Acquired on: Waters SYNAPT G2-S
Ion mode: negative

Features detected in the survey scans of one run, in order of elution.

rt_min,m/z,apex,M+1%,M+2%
13.28,454.984,3.8e3,-,-
13.28,380.967,3.7e3,-,-
13.28,573.003,3.1e3,-,-
13.28,330.809,2.6e3,-,-
13.33,368.976,1.5e4,-,-
13.33,262.000,7.3e3,-,-
13.33,421.226,6.6e3,-,-
13.33,479.071,6.2e3,-,-
13.33,229.015,5.1e3,-,-
13.33,390.054,3.5e3,-,-
13.33,332.916,3.4e3,-,-
13.33,185.960,3.2e3,-,-
13.36,275.001,3.8e3,-,-
13.36,447.030,3.6e3,-,-
13.36,220.985,3.5e3,-,-
13.36,493.011,3.3e3,-,-
13.36,263.055,3.0e3,-,-
13.36,179.069,2.8e3,-,-
13.36,310.102,2.4e3,-,-
13.36,216.943,2.4e3,-,-
13.40,173.019,6.3e3,-,-
13.40,287.999,2.9e3,-,-
13.43,302.980,4.7e3,-,-
13.43,243.028,4.1e3,-,-
13.43,304.082,4.1e3,-,-
13.43,137.023,3.8e3,-,-
13.43,494.030,3.0e3,-,-
13.46,280.168,5.5e3,-,-
13.46,466.311,3.5e3,-,-
13.46,160.939,2.8e3,-,-
13.50,248.015,8.0e3,-,-
13.50,292.986,7.5e3,-,-
13.50,430.985,5.8e3,-,-
13.50,220.999,4.7e3,-,-
13.50,307.911,3.3e3,-,-
13.50,122.033,2.8e3,-,-
13.53,181.002,1.4e4,-,-
13.53,209.014,6.0e3,-,-
13.53,391.009,3.3e3,-,-
13.53,218.096,3.3e3,-,-
13.57,274.982,6.1e3,-,-
13.57,448.982,3.4e3,-,-
13.57,197.988,2.1e3,-,-
13.60,229.011,5.0e3,-,-
13.60,233.971,4.8e3,-,-
13.60,291.003,4.6e3,-,-
13.60,451.026,2.8e3,-,-
13.63,239.061,1.1e4,-,-
13.63,307.153,4.6e3,-,-
13.63,165.023,2.8e3,-,-
13.63,115.950,2.7e3,-,-
13.68,244.972,7.8e3,-,-
13.68,383.353,4.9e3,-,-
13.71,218.989,1.3e4,-,-
13.71,324.974,9.0e3,-,-
13.75,173.025,6.4e3,-,-
13.75,137.892,4.1e3,-,-
13.78,312.836,2.5e4,26,-
13.78,135.895,1.1e4,-,-
13.78,243.968,9.5e3,-,-
13.78,197.027,8.1e3,-,-
13.78,386.977,7.6e3,-,-
13.78,202.859,5.9e3,-,-
13.78,431.192,5.4e3,-,-
13.78,184.862,5.3e3,-,-
13.78,350.990,4.6e3,-,-
13.78,283.263,4.5e3,-,-
13.78,347.260,3.8e3,-,-
13.81,134.894,9.2e4,-,-
13.81,328.810,3.9e4,24,15
13.81,264.935,2.1e4,-,-
13.81,395.130,1.8e4,24,-
13.81,342.978,1.3e4,-,-
13.81,142.928,1.1e4,-,-
13.81,277.145,1.0e4,-,-
13.81,283.120,1.0e4,-,-
13.81,233.155,9.9e3,-,-
13.81,402.980,8.1e3,-,-
13.81,250.144,7.1e3,-,-
13.81,198.864,6.7e3,-,-
13.81,390.052,6.5e3,-,-
13.81,308.194,6.3e3,-,-
13.81,454.998,6.0e3,-,-
13.81,338.000,5.9e3,-,-
13.81,351.225,5.7e3,-,-
13.81,132.900,4.6e3,-,-
13.81,266.987,4.0e3,-,-
13.85,248.961,6.9e4,6,-
13.85,136.892,3.5e4,-,-
13.85,316.949,3.5e4,-,-
13.85,180.974,3.4e4,-,-
13.85,407.187,2.1e4,25,-
13.85,332.922,1.6e4,-,-
13.85,230.987,1.4e4,-,-
13.85,348.894,1.1e4,-,-
13.85,181.007,1.1e4,-,-
13.85,381.165,1.1e4,-,-
13.85,468.897,8.7e3,-,-
13.85,280.906,8.5e3,-,-
13.85,218.007,8.1e3,-,-
